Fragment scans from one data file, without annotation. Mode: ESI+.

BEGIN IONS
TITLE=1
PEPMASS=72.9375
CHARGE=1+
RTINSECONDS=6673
72.938 999
55.934 909
45.034 155
43.018 68
42.034 60
71.070 57
41.039 47
46.064 46
57.058 21
55.054 19
44.013 17
43.067 10
44.050 9
END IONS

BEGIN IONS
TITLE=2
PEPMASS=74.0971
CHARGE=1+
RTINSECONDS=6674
46.065 999
44.050 270
74.096 146
45.057 36
42.034 17
46.028 10
END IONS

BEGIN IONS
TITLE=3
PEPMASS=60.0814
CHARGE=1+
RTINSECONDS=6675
44.050 999
45.058 546
60.081 317
43.030 172
43.018 90
46.646 17
END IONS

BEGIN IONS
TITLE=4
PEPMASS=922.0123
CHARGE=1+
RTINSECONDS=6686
922.009 999
46.066 364
47.068 20
74.097 14
179.850 5
END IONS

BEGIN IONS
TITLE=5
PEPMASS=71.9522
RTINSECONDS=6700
71.952 999
44.050 290
57.058 271
56.050 150
55.934 148
42.034 99
55.958 72
40.343 19
40.143 14
57.085 12
END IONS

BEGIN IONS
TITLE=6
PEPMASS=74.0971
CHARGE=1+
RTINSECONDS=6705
46.066 999
44.050 316
74.097 209
45.057 51
END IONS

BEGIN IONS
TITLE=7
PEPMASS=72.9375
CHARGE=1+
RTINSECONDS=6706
72.937 999
55.935 867
45.034 224
41.039 99
57.057 33
44.013 32
57.034 18
43.099 12
END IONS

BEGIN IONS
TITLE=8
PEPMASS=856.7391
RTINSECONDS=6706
856.739 999
206.022 78
838.795 71
547.471 62
260.207 48
601.513 42
600.496 39
815.954 38
111.117 37
571.465 34
86.057 34
120.960 33
263.234 31
479.191 29
547.381 29
600.528 26
558.549 25
771.488 23
597.484 22
390.352 22
568.556 21
540.502 20
534.470 18
559.450 17
545.447 15
571.505 13
95.084 13
530.195 12
839.663 12
366.972 11
556.031 11
557.314 10
312.323 10
710.617 10
591.723 9
537.479 8
END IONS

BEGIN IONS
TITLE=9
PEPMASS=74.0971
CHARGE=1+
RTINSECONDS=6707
46.065 999
44.050 308
74.097 164
45.058 80
END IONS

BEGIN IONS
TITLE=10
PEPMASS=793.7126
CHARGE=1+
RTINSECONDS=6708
494.427 999
522.459 882
493.425 576
576.505 536
521.456 478
550.490 322
548.474 319
793.709 287
604.538 199
520.444 195
547.470 161
549.482 155
575.503 147
495.432 129
519.440 114
603.531 62
523.460 58
577.503 57
81.070 55
95.085 47
776.680 43
46.065 41
237.222 41
265.253 40
183.173 36
43.054 28
69.069 23
257.211 23
266.256 23
496.445 21
109.101 21
121.100 21
191.178 19
551.492 18
311.261 17
605.539 16
END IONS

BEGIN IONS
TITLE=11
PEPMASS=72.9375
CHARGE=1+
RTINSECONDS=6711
72.937 999
55.935 901
45.033 108
42.010 56
44.013 29
46.066 25
56.049 23
41.040 23
44.998 16
42.033 16
END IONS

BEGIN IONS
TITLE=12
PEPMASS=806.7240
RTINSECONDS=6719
806.720 999
184.073 198
46.064 105
122.104 82
560.462 75
549.481 71
86.059 64
547.459 61
262.222 57
604.535 57
535.457 55
521.442 53
733.549 52
546.461 49
561.490 43
269.184 40
392.179 39
211.206 33
121.098 32
182.056 31
801.312 29
772.509 27
522.511 26
563.568 24
240.235 23
510.461 23
589.485 22
603.536 22
742.684 21
195.141 21
686.527 20
679.756 20
546.960 20
752.278 19
493.435 19
575.509 18
END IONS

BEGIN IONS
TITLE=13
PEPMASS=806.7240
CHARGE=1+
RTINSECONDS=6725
806.722 999
184.074 176
519.437 70
804.854 66
560.468 65
532.443 63
788.789 62
747.479 58
577.517 57
775.572 46
146.980 46
603.534 45
507.427 45
690.647 43
370.173 41
195.170 38
605.536 37
714.579 37
339.284 36
243.214 35
248.071 33
723.486 32
549.479 32
535.476 31
144.119 30
493.429 29
511.460 28
59.060 28
508.435 27
506.437 27
521.415 27
494.428 25
522.518 24
651.337 24
46.064 23
372.090 23
END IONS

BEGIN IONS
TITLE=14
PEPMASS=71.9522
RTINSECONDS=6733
71.951 999
44.050 317
42.034 86
70.065 83
41.039 75
55.955 46
56.233 38
55.934 37
41.399 24
43.289 15
41.180 11
40.106 10
END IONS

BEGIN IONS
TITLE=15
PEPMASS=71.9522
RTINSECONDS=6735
71.951 999
44.050 370
55.054 111
42.033 95
53.039 61
56.049 60
57.057 60
41.038 46
55.931 38
70.066 28
56.165 13
END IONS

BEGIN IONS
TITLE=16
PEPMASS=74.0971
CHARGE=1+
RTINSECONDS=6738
46.065 999
44.050 264
74.096 159
45.058 119
END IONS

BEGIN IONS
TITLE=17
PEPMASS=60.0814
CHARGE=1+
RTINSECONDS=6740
44.050 999
45.058 289
60.081 246
43.019 50
42.034 25
45.022 10
END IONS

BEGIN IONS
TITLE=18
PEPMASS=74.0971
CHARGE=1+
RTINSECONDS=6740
46.065 999
44.050 270
74.097 236
45.058 74
43.055 14
END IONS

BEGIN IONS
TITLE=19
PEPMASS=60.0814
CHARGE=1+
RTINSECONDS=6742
44.050 999
45.058 278
60.081 210
42.033 51
43.019 32
45.029 24
44.075 18
END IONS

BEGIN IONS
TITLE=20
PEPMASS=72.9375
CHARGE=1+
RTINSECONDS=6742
72.937 999
55.935 753
45.034 239
41.039 98
43.018 57
44.048 52
58.065 43
46.065 36
56.051 25
70.066 23
57.058 23
53.038 19
45.294 12
42.033 9
END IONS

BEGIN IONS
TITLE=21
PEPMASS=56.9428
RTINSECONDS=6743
55.935 999
56.943 571
56.966 200
56.050 167
57.054 77
56.217 10
END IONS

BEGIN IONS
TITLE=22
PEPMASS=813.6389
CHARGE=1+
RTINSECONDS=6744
813.634 999
184.073 86
57.071 19
87.056 18
86.059 10
670.505 10
628.530 9
354.301 8
137.135 7
388.298 5
END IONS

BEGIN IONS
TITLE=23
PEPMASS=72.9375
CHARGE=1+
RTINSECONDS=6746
55.935 999
72.937 817
45.034 241
41.039 75
43.017 52
43.001 13
END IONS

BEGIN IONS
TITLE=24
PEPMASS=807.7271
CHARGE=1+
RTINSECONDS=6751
807.726 999
206.020 125
163.147 81
46.064 73
496.441 66
723.490 55
133.084 55
343.137 53
575.507 50
184.071 48
104.106 47
563.460 47
238.074 46
625.525 42
535.441 39
569.565 37
55.053 36
495.436 34
695.032 33
790.652 29
251.087 29
562.464 27
789.738 26
494.420 25
772.660 24
702.871 24
725.969 24
267.196 21
548.272 21
258.206 19
603.523 19
536.477 17
548.481 17
167.076 16
654.444 15
523.531 15
END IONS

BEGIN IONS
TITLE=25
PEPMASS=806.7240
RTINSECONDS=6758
806.720 999
184.073 127
495.436 62
576.355 44
257.207 42
520.449 39
725.124 36
60.058 36
522.524 28
494.403 28
540.517 25
185.076 24
285.236 21
547.465 19
387.323 18
519.425 18
577.507 18
485.130 17
592.957 16
676.559 16
177.159 15
804.242 13
575.509 12
90.973 12
523.468 12
475.118 12
577.747 11
738.917 11
263.236 11
547.336 10
526.327 10
469.314 10
493.407 9
220.159 8
789.655 7
235.099 7
END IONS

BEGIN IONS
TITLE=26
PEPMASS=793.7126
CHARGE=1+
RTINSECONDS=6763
496.443 999
520.443 857
576.505 807
495.440 556
519.440 446
548.475 321
793.710 271
575.502 266
547.472 114
497.447 88
494.427 88
577.510 77
521.448 64
578.518 61
264.240 53
263.236 52
522.459 43
493.423 43
95.085 37
57.070 33
81.069 31
549.482 30
245.225 28
85.101 26
71.086 25
83.086 25
109.101 24
313.273 21
67.055 21
604.537 20
257.212 19
776.685 19
550.489 19
183.174 16
123.116 14
246.229 14
END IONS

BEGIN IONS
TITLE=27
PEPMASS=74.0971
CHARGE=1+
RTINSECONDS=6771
46.066 999
44.050 316
74.096 204
45.058 34
56.935 16
57.934 15
END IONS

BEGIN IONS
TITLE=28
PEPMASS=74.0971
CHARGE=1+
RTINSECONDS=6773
46.066 999
44.050 263
74.096 243
45.058 77
END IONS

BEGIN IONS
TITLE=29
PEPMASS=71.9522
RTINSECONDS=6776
71.952 999
56.049 270
55.957 220
44.050 194
55.934 161
42.035 113
70.066 54
53.964 51
56.178 36
57.181 18
40.392 15
END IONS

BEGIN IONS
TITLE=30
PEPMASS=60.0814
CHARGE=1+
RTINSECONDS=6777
44.050 999
45.058 344
60.081 198
42.035 54
43.018 51
END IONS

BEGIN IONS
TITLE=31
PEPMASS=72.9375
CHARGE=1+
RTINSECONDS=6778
72.937 999
55.935 815
45.034 275
44.050 155
41.040 27
43.019 13
END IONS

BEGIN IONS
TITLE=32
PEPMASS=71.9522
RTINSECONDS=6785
71.952 999
44.051 336
70.065 91
55.055 64
55.934 43
56.049 38
42.033 21
44.075 17
44.195 17
55.956 11
70.091 5
END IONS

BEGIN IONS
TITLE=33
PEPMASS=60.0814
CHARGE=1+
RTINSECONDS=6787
44.050 999
45.058 219
60.082 205
43.018 135
41.037 27
42.058 19
42.035 17
END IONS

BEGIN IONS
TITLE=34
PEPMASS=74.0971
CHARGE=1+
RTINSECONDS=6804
46.065 999
44.050 315
74.096 198
45.057 34
42.033 13
41.026 11
43.041 10
END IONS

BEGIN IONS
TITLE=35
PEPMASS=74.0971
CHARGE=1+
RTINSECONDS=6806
46.066 999
44.050 328
74.097 237
45.057 19
END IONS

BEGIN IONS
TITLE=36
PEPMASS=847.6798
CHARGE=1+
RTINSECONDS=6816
847.676 999
46.065 205
74.097 25
521.454 11
543.440 10
47.069 9
107.086 9
97.100 8
591.435 7
621.483 6
514.298 6
234.194 6
131.085 6
829.880 5
END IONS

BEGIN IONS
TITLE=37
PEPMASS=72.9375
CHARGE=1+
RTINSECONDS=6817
72.937 999
55.934 672
45.034 135
43.018 60
57.034 10
58.041 8
END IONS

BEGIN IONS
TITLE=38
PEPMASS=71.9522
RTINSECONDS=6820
71.952 999
55.934 278
42.034 273
55.957 203
44.050 164
57.056 134
55.055 115
40.386 58
44.524 51
41.026 47
42.069 5
55.980 5
END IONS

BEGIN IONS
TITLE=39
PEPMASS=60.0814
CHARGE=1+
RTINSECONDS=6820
44.050 999
60.081 275
45.058 198
43.018 82
END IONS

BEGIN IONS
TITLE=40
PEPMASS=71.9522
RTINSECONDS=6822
71.951 999
44.050 377
57.057 124
42.034 101
55.958 80
55.934 74
40.396 34
56.049 30
42.055 7
END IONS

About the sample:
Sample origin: Homo sapiens
Mass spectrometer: 6545 Q-TOF LC/MS
Study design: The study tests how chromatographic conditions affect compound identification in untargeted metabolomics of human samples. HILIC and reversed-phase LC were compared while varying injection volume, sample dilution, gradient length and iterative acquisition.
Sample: dose: 50 uL injection
Title: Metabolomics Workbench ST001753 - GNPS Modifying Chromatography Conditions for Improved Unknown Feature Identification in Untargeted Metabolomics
